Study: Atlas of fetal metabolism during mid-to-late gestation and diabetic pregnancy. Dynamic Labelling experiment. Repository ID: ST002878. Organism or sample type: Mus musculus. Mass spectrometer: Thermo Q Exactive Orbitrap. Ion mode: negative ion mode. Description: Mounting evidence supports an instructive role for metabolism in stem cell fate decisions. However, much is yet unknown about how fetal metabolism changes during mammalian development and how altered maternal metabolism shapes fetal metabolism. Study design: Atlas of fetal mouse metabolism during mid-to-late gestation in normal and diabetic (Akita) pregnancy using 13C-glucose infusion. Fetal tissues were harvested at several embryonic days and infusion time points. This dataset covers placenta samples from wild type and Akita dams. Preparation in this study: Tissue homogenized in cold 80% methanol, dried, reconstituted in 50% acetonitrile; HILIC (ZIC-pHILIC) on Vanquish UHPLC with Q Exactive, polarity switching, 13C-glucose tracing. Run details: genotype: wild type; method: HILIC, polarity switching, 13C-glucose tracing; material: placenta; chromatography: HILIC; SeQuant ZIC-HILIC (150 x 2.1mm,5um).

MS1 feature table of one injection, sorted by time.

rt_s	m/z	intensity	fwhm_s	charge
547	91.0297	2.6e4	16	-
547	237.9012	2.5e4	23	-
547	125.8989	2.4e4	90	-
547	230.9902	2.4e4	16	-
547	255.9119	2.1e4	26	-
547	340.8751	1.7e4	56	-
550	336.8862	8.0e4	23	-
550	396.0217	6.7e4	13	-
550	356.8603	6.7e4	26	-
550	363.0184	5.9e4	20	-
550	434.8625	5.0e4	16	-
550	232.9012	4.9e4	20	-
550	269.0537	4.6e4	16	-
550	404.0586	4.2e4	16	-
550	416.9641	3.7e4	29	-
550	178.9388	3.4e4	17	-
550	266.9670	3.4e4	16	-
550	260.1240	3.4e4	16	-
550	476.9563	3.3e4	16	-
550	318.8755	3.1e4	20	-
550	156.9348	2.6e4	33	-
550	304.5782	2.0e4	13	-
550	336.9988	1.4e4	13	-
553	133.0076	1.8e5	26	-
553	118.0122	1.5e5	23	-
553	274.0246	1.1e5	16	-
553	171.9994	1.0e5	22	-
553	298.0451	9.4e4	13	-
553	72.9917	8.7e4	26	-
553	782.1418	7.2e4	26	1
553	387.1163	5.9e4	23	-
553	133.0195	5.9e4	20	-
553	312.9765	4.9e4	22	-
553	386.9678	4.7e4	16	-
553	727.1095	4.4e4	13	-
553	341.0870	4.2e4	16	-
553	475.0284	3.7e4	16	-
553	515.9804	3.2e4	13	-
553	238.9097	2.7e4	23	-
553	418.0035	2.5e4	13	-
